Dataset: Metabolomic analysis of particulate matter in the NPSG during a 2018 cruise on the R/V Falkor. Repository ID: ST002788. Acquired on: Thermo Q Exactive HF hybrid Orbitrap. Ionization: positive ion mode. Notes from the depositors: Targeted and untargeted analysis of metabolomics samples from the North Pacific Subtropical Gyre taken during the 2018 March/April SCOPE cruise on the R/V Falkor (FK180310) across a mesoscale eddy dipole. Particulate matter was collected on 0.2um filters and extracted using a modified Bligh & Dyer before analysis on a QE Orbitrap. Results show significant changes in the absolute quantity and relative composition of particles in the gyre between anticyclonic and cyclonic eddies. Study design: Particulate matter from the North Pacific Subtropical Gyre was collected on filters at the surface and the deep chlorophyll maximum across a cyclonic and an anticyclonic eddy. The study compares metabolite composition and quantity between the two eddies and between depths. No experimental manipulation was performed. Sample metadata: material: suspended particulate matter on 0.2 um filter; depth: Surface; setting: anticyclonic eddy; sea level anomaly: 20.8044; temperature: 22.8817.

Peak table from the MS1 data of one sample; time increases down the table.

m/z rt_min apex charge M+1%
87.056 6.95 5.0e4 - -
243.207 6.95 4.7e4 - -
432.259 6.95 4.5e4 - -
127.050 6.96 1.0e5 - -
189.123 6.96 5.7e4 - -
420.223 6.96 5.1e4 - -
260.186 6.96 4.4e4 - -
149.043 6.98 1.0e5 - -
354.051 6.98 7.6e4 - -
271.190 6.98 5.5e4 - -
448.255 6.98 5.5e4 - -
313.044 6.98 5.4e4 - -
110.105 6.98 5.0e4 - -
288.144 6.98 4.7e4 - -
269.011 6.99 8.0e4 - -
85.029 6.99 7.9e4 - -
186.160 6.99 6.9e4 - -
188.092 6.99 6.3e4 - -
232.191 6.99 5.7e4 - -
354.212 6.99 5.3e4 - -
244.191 6.99 5.1e4 - -
101.079 6.99 5.0e4 - -
381.231 6.99 4.9e4 - -
122.072 7.01 7.2e4 - -
122.105 7.01 6.3e4 - -
240.123 7.01 5.9e4 - -
411.989 7.01 5.5e4 - -
140.004 7.02 1.0e5 - -
454.265 7.02 4.8e4 - -
194.085 7.04 1.5e5 - -
336.326 7.04 5.7e4 - -
103.956 7.06 9.1e4 - -
274.129 7.06 5.7e4 - -
83.086 7.06 5.7e4 - -
137.133 7.06 4.8e4 - -
262.129 7.06 4.7e4 - -
191.074 7.07 2.7e5 - -
183.029 7.07 2.4e5 - -
228.135 7.07 1.6e5 - -
259.154 7.07 5.9e4 - -
237.112 7.07 5.2e4 - -
125.130 7.09 7.1e4 - -
142.086 7.09 6.5e4 - -
152.082 7.10 5.7e4 - -
147.984 7.12 5.6e4 - -
124.004 7.12 4.6e4 - -
237.987 7.13 8.6e4 - -
103.087 7.13 5.2e4 - -
274.201 7.13 5.0e4 - -
197.081 7.13 4.8e4 - -
466.265 7.13 4.2e4 - -
198.124 7.15 1.5e5 - -
239.022 7.15 1.3e5 - -
285.133 7.15 7.2e4 - -
362.181 7.15 5.6e4 - -
182.045 7.15 5.5e4 - -
272.186 7.15 5.3e4 - -
300.181 7.15 5.3e4 - -
317.160 7.15 5.0e4 - -
221.154 7.15 4.9e4 - -
243.159 7.15 4.1e4 - -
225.021 7.16 1.6e5 - -
159.117 7.16 5.3e4 - -
160.133 7.18 9.8e4 - -
313.000 7.19 1.3e5 - -
126.092 7.19 4.6e4 - -
123.117 7.22 1.9e5 - -
140.079 7.22 4.7e4 - -
241.004 7.22 4.4e4 - -
94.546 7.24 2.6e5 - -
101.071 7.24 4.3e4 - -
330.191 7.24 4.1e4 - -
199.042 7.25 1.5e5 - -
147.081 7.25 6.1e4 - -
93.041 7.25 5.6e4 - -
232.191 7.25 5.2e4 - -
111.067 7.25 4.1e4 - -
140.038 7.27 1.1e5 - -
167.047 7.27 7.9e4 - -
406.208 7.27 4.7e4 - -
156.079 7.28 7.7e4 - -
182.024 7.28 5.5e4 - -
404.265 7.28 4.9e4 - -
240.022 7.28 4.8e4 - -
432.259 7.28 4.6e4 - -
94.546 7.31 2.6e5 - -
192.102 7.31 5.9e4 - -
338.181 7.31 5.8e4 - -
362.181 7.31 5.3e4 - -
223.064 7.33 2.4e5 - -
173.117 7.33 7.1e4 - -
137.133 7.33 5.6e4 - -
113.071 7.33 5.4e4 - -
336.326 7.33 4.5e4 - -
181.127 7.34 1.5e5 - -
102.128 7.34 4.2e4 - -
122.071 7.36 6.0e4 - -
357.191 7.36 5.8e4 - -
88.040 7.36 5.7e4 - -
101.079 7.36 4.5e4 - -
344.207 7.36 4.4e4 - -
194.118 7.44 2.9e5 - -
366.051 7.44 1.5e5 - -
223.097 7.44 6.9e4 - -
286.165 7.44 5.3e4 - -
243.159 7.44 5.0e4 - -
140.071 7.44 4.9e4 - -
259.154 7.44 4.5e4 - -
262.129 7.44 3.8e4 - -
145.050 7.45 1.2e5 - -
284.099 7.45 9.1e4 - -
295.191 7.45 5.4e4 - -
126.092 7.45 4.4e4 - -
139.087 7.47 5.6e4 - -
368.228 7.47 5.5e4 - -
176.128 7.48 2.1e5 - -
76.103 7.50 8.4e4 - -
267.122 7.50 5.1e4 - -
192.123 7.50 4.9e4 - -
71.050 7.50 4.2e4 - -
113.071 7.50 4.1e4 - -
281.138 7.51 4.1e4 - -
186.160 7.53 4.7e4 - -
144.085 7.54 9.2e4 - -
64.017 7.54 5.7e4 - -
337.205 7.56 5.6e4 - -
283.907 7.57 2.2e5 - -
229.978 7.57 1.9e5 - -
228.982 7.57 1.7e5 - -
397.757 7.57 9.3e4 - -
399.755 7.57 6.5e4 - -
140.021 7.57 6.0e4 - -
199.181 7.57 4.0e4 - -
225.079 7.59 1.7e5 - -
285.905 7.59 1.4e5 - -
154.072 7.59 1.2e5 - -
244.944 7.59 1.1e5 - -
200.934 7.59 8.9e4 - -
188.952 7.59 7.8e4 - -
190.144 7.59 7.6e4 - -
161.133 7.59 5.6e4 - -
244.878 7.59 5.3e4 - -
299.185 7.59 4.7e4 - -
330.191 7.59 4.7e4 - -
285.971 7.60 6.7e4 - -
222.149 7.60 6.4e4 - -
347.887 7.60 6.3e4 - -
289.165 7.60 5.1e4 - -
242.880 7.62 9.2e4 - -
226.983 7.63 1.9e5 - -
221.117 7.63 6.0e4 - -
139.123 7.63 5.6e4 - -
111.040 7.63 5.3e4 - -
184.097 7.63 4.6e4 - -
220.154 7.63 4.6e4 - -
202.967 7.65 1.9e5 - -
241.960 7.65 1.2e5 - -
281.909 7.65 1.2e5 - -
243.958 7.65 1.1e5 - -
202.932 7.65 8.6e4 - -
257.102 7.65 6.4e4 - -
152.082 7.65 5.4e4 - -
329.196 7.65 5.2e4 - -
240.882 7.65 4.8e4 - -
233.915 7.65 4.6e4 - -
241.004 7.65 4.4e4 - -
252.144 7.65 4.4e4 - -
180.045 7.66 1.3e5 - -
220.118 7.66 9.4e4 - -
242.947 7.66 9.3e4 - -
198.089 7.66 6.3e4 - -
283.973 7.66 5.8e4 - -
165.064 7.66 5.7e4 - -
273.170 7.66 5.6e4 - -
149.060 7.66 5.5e4 - -
184.133 7.66 5.4e4 - -
221.154 7.66 4.3e4 - -
204.965 7.68 2.3e5 - -
303.155 7.68 1.1e5 - -
118.035 7.68 6.9e4 - -
395.759 7.68 6.1e4 - -
240.123 7.68 5.2e4 - -
85.029 7.68 5.0e4 - -
182.024 7.68 5.0e4 - -
126.103 7.68 4.8e4 - -
113.071 7.68 4.8e4 - -
247.167 7.68 4.5e4 - -
187.108 7.69 9.9e4 - -
158.015 7.69 6.9e4 - -
140.107 7.69 5.5e4 - -
124.038 7.71 9.8e4 - -
173.081 7.71 8.0e4 - -
187.954 7.71 6.1e4 - -
227.018 7.71 5.1e4 - -
198.113 7.71 4.5e4 - -
112.040 7.72 5.9e4 - -
157.097 7.72 5.7e4 - -
161.133 7.72 4.9e4 - -
262.129 7.72 4.0e4 - -
177.058 7.74 1.8e5 - -
